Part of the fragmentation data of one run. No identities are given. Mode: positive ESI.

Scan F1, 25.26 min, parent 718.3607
++++ (>60%): [184.0650]
+++ (25-60%): [146.9651,594.5571]
++ (5-25%): [108.9310,149.0630,185.0080,538.5190,572.5510,577.5101,592.5100]

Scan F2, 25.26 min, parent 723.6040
++++ (>60%): [184.1110]
+++ (25-60%): [185.1201]
++ (5-25%): [85.9700,93.1160,142.1501,147.0311,186.0331,284.2861,292.2030,312.3791,319.2231,360.3771,362.0750,438.0461,459.8911,475.3210,541.1850,556.6030,582.3690,705.6870]
+ (<5%): [471.2281,705.3650]

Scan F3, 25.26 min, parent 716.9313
++++ (>60%): [146.9250,184.0010,592.7061]
+++ (25-60%): [570.5320,575.5030,592.3600]
++ (5-25%): [81.0661,95.1041,97.1090,121.0271,427.0181,511.8961]
+ (<5%): [252.2301,427.9360,443.7711,469.5580,543.8320,564.8481,570.8920,593.1711,593.9770]

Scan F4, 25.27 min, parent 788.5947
++++ (>60%): [184.0240]
+++ (25-60%): [185.0300,186.0240]
++ (5-25%): [86.0630,187.0390]

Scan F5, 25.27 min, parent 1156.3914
++++ (>60%): [86.0571,184.0460,464.4260,511.3680]
+++ (25-60%): [483.1950,512.3751]
++ (5-25%): [125.0751,162.9280,198.0990,365.0360,365.9820,405.2760,406.4311,452.3650,465.3810,484.3090,510.2510,513.2971,570.4791,692.3571,752.2111,810.5050]

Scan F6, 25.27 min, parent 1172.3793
++++ (>60%): [86.0491]
+++ (25-60%): [163.0900,183.9650,511.3570,527.2330,528.6110,872.1830,1036.5450]
++ (5-25%): [215.1001,463.9450,478.3450,619.4700,717.5090,720.0000,748.4810,806.7661,807.5500,828.0671,840.9940,976.4341,1011.2971,1113.7041]

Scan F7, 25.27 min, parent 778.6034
++++ (>60%): [146.9350,184.0831,595.5630,719.6230]
+++ (25-60%): [86.0110,573.5600,594.4581]
++ (5-25%): [110.9511,147.9070,148.9700,195.9820,475.2650,476.3080,477.0910,571.4561,571.7620,572.4310,572.7660,593.4670,593.8220,718.7120]
+ (<5%): [81.0051]

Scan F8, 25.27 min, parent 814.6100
++++ (>60%): [184.0350]
+++ (25-60%): [185.0901,186.1091]
++ (5-25%): [86.0841,631.5570]
+ (<5%): [188.0581]

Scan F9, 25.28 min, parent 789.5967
++++ (>60%): [184.0930]
+++ (25-60%): [185.0211,186.0720]
++ (5-25%): [86.1141,187.0150,188.0130,606.4351,730.5200]

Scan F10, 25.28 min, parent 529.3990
++++ (>60%): [184.1131]
++ (5-25%): [86.0731,104.1220,511.4640]

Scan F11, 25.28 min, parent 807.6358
++++ (>60%): [184.0470]
+++ (25-60%): [624.5610]
++ (5-25%): [146.9491,185.0251,602.5831,623.5071,748.5281,807.6390]

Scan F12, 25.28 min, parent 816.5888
++++ (>60%): [184.1151]
++ (5-25%): [86.1050,185.0470,634.4780]

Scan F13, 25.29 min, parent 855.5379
++++ (>60%): [511.4620]
+++ (25-60%): [86.0101,184.0231,243.9940,287.9900,464.3441,484.3170,512.2980,512.6721,540.2510]
++ (5-25%): [242.9940,274.1520,284.0380,332.0350,452.3020,465.3120,483.2480,538.2920,540.5970,569.4620,674.5630,811.7670]

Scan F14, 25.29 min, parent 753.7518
++++ (>60%): [88.9100]
+++ (25-60%): [86.8680,88.0050,125.9590,126.8750,482.3920]
++ (5-25%): [94.1200,97.0350,97.9430,100.8750,105.0440,107.0990,185.8180,464.3520,511.3990,570.6280]
+ (<5%): [91.8930,124.9260,529.4400]

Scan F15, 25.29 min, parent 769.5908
++++ (>60%): [184.1550]
+++ (25-60%): [185.0361]
++ (5-25%): [86.1111,186.0670]

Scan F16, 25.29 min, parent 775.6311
++++ (>60%): [147.0641,592.6430]
+++ (25-60%): [570.6500,716.5960]
++ (5-25%): [184.0571,474.3150]

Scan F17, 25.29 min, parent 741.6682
++++ (>60%): [184.0490]
+++ (25-60%): [600.5500]
++ (5-25%): [86.1121,185.0621,186.0860,313.3141,314.3260]

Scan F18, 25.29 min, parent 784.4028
++++ (>60%): [183.8690]
++ (5-25%): [105.0630,183.2210,496.4010]
+ (<5%): [478.4001,528.3690,601.5380]

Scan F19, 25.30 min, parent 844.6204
++++ (>60%): [184.1151]
++ (5-25%): [86.0770,184.9890,663.4681]
+ (<5%): [183.7751,186.0610]

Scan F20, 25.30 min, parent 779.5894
++++ (>60%): [184.0110]
++ (5-25%): [98.0701,125.0960,146.9970,148.9570,185.0560,196.1470,311.1210,313.9440,465.4550,511.3420,572.6240,574.6680,592.1741,593.5641,594.5540,595.2941,595.7980,596.5130,719.6021,720.6180,753.6401]

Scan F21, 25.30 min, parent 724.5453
++++ (>60%): [335.2430,337.2510]
+++ (25-60%): [183.9840,388.2180,390.2690]
++ (5-25%): [81.0630,95.0720,97.0750,107.1250,109.0010,132.9190,146.9540,247.2040,263.3200,363.1320,392.0520,410.9330,436.9030,467.4351,527.3680,583.6130,677.6000]

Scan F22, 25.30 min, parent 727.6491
++++ (>60%): [184.0880]
++ (5-25%): [86.0630,264.3141,543.4750,585.5341,667.5980]

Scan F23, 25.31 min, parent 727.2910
++++ (>60%): [184.0000]
+++ (25-60%): [544.5231]
++ (5-25%): [86.0320,123.0530,286.3200,355.0401,586.4941,668.3961,668.8080]

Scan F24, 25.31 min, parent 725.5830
++++ (>60%): [542.4941]
+++ (25-60%): [666.5860,725.5781]
++ (5-25%): [86.0760,146.8740,183.9810,337.3220,520.6620,542.9370]

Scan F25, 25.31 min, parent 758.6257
++++ (>60%): [183.9540]
++ (5-25%): [87.9051]
+ (<5%): [496.3860]

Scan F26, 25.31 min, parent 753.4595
++++ (>60%): [86.9520,182.9070,482.3830]
+++ (25-60%): [127.8410,464.3650,511.4530,570.6150]
++ (5-25%): [95.9480,104.9090,106.0660,106.9050,119.9170,185.8670,529.4220]
+ (<5%): [452.3520]

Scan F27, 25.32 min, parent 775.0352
++++ (>60%): [147.0150,592.5240]
+++ (25-60%): [86.0760,184.1250,570.5800,716.4860]
++ (5-25%): [426.6790,474.2980,510.9610,571.5630,593.5610,717.7180]
+ (<5%): [71.0041]

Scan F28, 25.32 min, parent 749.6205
++++ (>60%): [184.0181]
++ (5-25%): [185.1100,186.0941]

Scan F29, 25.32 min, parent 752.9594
++++ (>60%): [183.8690]
++ (5-25%): [86.9530,127.8330,464.3460,482.3980,511.4460,570.5810]

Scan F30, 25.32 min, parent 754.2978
++++ (>60%): [183.9840,184.9590]
+++ (25-60%): [185.9250]

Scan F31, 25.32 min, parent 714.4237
++++ (>60%): [184.0210,573.6420]
++ (5-25%): [70.9900,86.0020,203.0870,210.0181,213.8791,253.2150,284.0850,357.1790,363.6941,383.1430,397.1461,404.9190,412.3180,433.9160,441.8951,487.0990,509.3151,528.2211,531.4321,609.2240]

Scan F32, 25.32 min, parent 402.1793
++++ (>60%): [99.0721,224.9140,226.1240,296.1010]
+++ (25-60%): [100.1240,171.0740,221.0681,222.0710,239.1210,240.0330,300.0530]
++ (5-25%): [90.9980,128.9050,149.0210,149.9011,167.0800,227.0530,228.0661,295.2100,313.9340,314.3550,347.0660]

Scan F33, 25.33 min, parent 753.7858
++++ (>60%): [87.9360,182.9130,482.4410]
+++ (25-60%): [98.0700,99.0990,99.9690,127.8520,464.4520,511.4240,570.6310]
++ (5-25%): [93.8970,95.9720,105.9160,106.8860,186.0480,452.3541,529.4830]

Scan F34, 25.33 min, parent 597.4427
++++ (>60%): [485.3240,541.4091]
++ (5-25%): [70.9580,83.0490,429.2230]
+ (<5%): [85.0090]

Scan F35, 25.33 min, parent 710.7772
++++ (>60%): [147.0270]
+++ (25-60%): [183.8580,202.0600,216.1381,564.3290,586.4221,639.0430,668.1940]
++ (5-25%): [165.9451,184.2300,186.1110,264.2450,266.2440,283.9480,291.3370,429.1330,468.8300,490.2610,567.4150,568.1270,586.9141,639.7740]

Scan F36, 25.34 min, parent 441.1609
++++ (>60%): [99.0751]
+++ (25-60%): [352.1641]
++ (5-25%): [83.0790,95.1020,159.0631,381.2380,385.0351]
+ (<5%): [81.0390,123.0290,127.1200,199.1521,284.1320]

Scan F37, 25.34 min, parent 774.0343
++++ (>60%): [184.0600]
++ (5-25%): [86.0901,185.0540,355.0530]
+ (<5%): [284.9861,299.0000,359.0190]

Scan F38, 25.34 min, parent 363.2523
++++ (>60%): [148.9120]
+++ (25-60%): [56.9711,251.0621]
++ (5-25%): [55.0540,80.9431,89.0980,123.1320,133.0110,135.1150,202.1031,284.7251,307.1501]
+ (<5%): [102.0500,143.0931,144.8990,195.1940,345.2491]

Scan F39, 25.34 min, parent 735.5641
++++ (>60%): [184.0630]
+++ (25-60%): [185.1180,611.5310]
++ (5-25%): [86.0801,147.0110,186.0121,589.4220]

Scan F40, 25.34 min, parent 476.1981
++++ (>60%): [142.0560,223.0790,225.0581,240.1180,297.1080,372.1450,461.4200]
+++ (25-60%): [149.9570,162.9941,169.9430,222.1470,224.1900,226.9701,228.0020,239.1570,284.1070,284.8461,298.1250,299.0390,300.1180,301.1221,301.9720]

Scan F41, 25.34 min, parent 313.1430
++++ (>60%): [91.0931,121.1161,139.0720,149.0560,203.1371]
+++ (25-60%): [54.9350,56.9610,71.0581,81.0591,92.0120,97.1280,226.1801]
++ (5-25%): [69.0430,93.0640,94.9720,111.1090,150.0720,151.0170,185.2130,187.0420,225.0231,226.9431]

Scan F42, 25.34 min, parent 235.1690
++++ (>60%): [56.9791,58.9281,95.0610,148.9550,219.1431,220.0160]
+++ (25-60%): [54.9380,67.0200,68.9960,81.0111,83.0370,93.1050,107.0801,109.0201,111.0341,119.0730,121.0350,124.9971,135.1591,159.0331,163.0161,209.0540]

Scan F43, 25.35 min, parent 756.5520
++++ (>60%): [184.1110]
+++ (25-60%): [185.0260,186.0130]

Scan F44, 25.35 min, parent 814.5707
++++ (>60%): [184.0741]
+++ (25-60%): [146.9230,185.0661,186.0520,631.5530,755.5350]
++ (5-25%): [86.0270,187.0840,609.5850]
+ (<5%): [81.0561]

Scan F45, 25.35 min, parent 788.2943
++++ (>60%): [729.5640]
+++ (25-60%): [146.9500,184.1440,605.5580]
++ (5-25%): [86.0881,185.0981,186.0370,279.2751,583.5530]
+ (<5%): [81.0811,97.1011]

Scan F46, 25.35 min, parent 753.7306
++++ (>60%): [183.0320,482.4000]
+++ (25-60%): [127.8351,464.3750,511.4471,570.6190]
++ (5-25%): [85.8650,95.8970,97.9770,99.0700,104.8820,126.1300,126.9930,185.8710,529.4490]
+ (<5%): [91.1200,452.3900]

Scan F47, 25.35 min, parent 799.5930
++++ (>60%): [184.0401]
+++ (25-60%): [185.0400]
++ (5-25%): [86.1060,186.0880]

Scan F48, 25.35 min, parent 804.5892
++++ (>60%): [184.1250]
+++ (25-60%): [623.5960]
++ (5-25%): [147.0350,601.6360,747.5781]

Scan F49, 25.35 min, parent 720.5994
++++ (>60%): [184.0390]
++ (5-25%): [185.0790,186.0871]

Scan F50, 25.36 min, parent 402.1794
++++ (>60%): [223.1550,225.0370,227.0390,241.0440,297.0670]
+++ (25-60%): [99.0741,299.0490]
++ (5-25%): [100.0240,148.8640,151.0550,167.0620,221.0260,226.0800,228.9450,239.0050,240.0560,295.1570,296.0661,300.7500,301.1060,314.7281,369.2711]

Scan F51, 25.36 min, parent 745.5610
++++ (>60%): [184.0791]
+++ (25-60%): [185.1200]
++ (5-25%): [186.0400,604.6351,621.5770,745.5710]
+ (<5%): [146.9821]

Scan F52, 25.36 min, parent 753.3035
++++ (>60%): [183.8790]
++ (5-25%): [125.8580,482.4011]

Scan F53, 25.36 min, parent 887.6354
++++ (>60%): [184.0271]
++ (5-25%): [184.9610,341.2080,627.6271]
+ (<5%): [95.0971,97.0740,504.3371]

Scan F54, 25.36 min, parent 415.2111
++++ (>60%): [119.1280]
+++ (25-60%): [120.0461]
++ (5-25%): [73.0060,345.9341]
+ (<5%): [151.0411,346.2600]

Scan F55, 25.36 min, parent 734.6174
++++ (>60%): [184.0661]
+++ (25-60%): [185.1310]
++ (5-25%): [186.0760,734.6240]

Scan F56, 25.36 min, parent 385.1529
++++ (>60%): [227.0540]
+++ (25-60%): [90.9860,149.1680,224.9951,241.0470,331.1451]
++ (5-25%): [57.0270,72.9830,151.0570,161.8091,167.0980,168.9700,221.0270,223.2111,225.9381,239.1451,282.8241,297.0410,298.0120,299.1071,301.3151,369.2730]

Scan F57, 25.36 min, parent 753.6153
++++ (>60%): [183.9450]
++ (5-25%): [483.3881]
+ (<5%): [185.9310,571.6600]

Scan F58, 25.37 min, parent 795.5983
++++ (>60%): [184.0190]
+++ (25-60%): [185.0730]
++ (5-25%): [86.0451,186.1051,612.5491]
+ (<5%): [146.9471,736.5261]

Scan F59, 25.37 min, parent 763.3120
++++ (>60%): [286.3060,287.2730]
+++ (25-60%): [184.0611,623.5521,747.3660]
+ (<5%): [146.9351]

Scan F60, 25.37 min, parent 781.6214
++++ (>60%): [184.1440]
+++ (25-60%): [146.9671,598.5750]
++ (5-25%): [86.0900,185.0630,576.5551,597.5190,722.5320]

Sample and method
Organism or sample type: Homo sapiens
MS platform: Orbitrap Eclipse
Study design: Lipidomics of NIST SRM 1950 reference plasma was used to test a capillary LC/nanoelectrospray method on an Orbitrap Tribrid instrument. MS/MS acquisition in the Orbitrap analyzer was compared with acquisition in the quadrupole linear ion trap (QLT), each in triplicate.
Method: MS/MS in quadrupole linear ion trap
Material: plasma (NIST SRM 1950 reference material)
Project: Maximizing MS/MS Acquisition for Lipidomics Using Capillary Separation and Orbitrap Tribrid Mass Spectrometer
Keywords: lipidomics, nanoLC, tribrid instrument
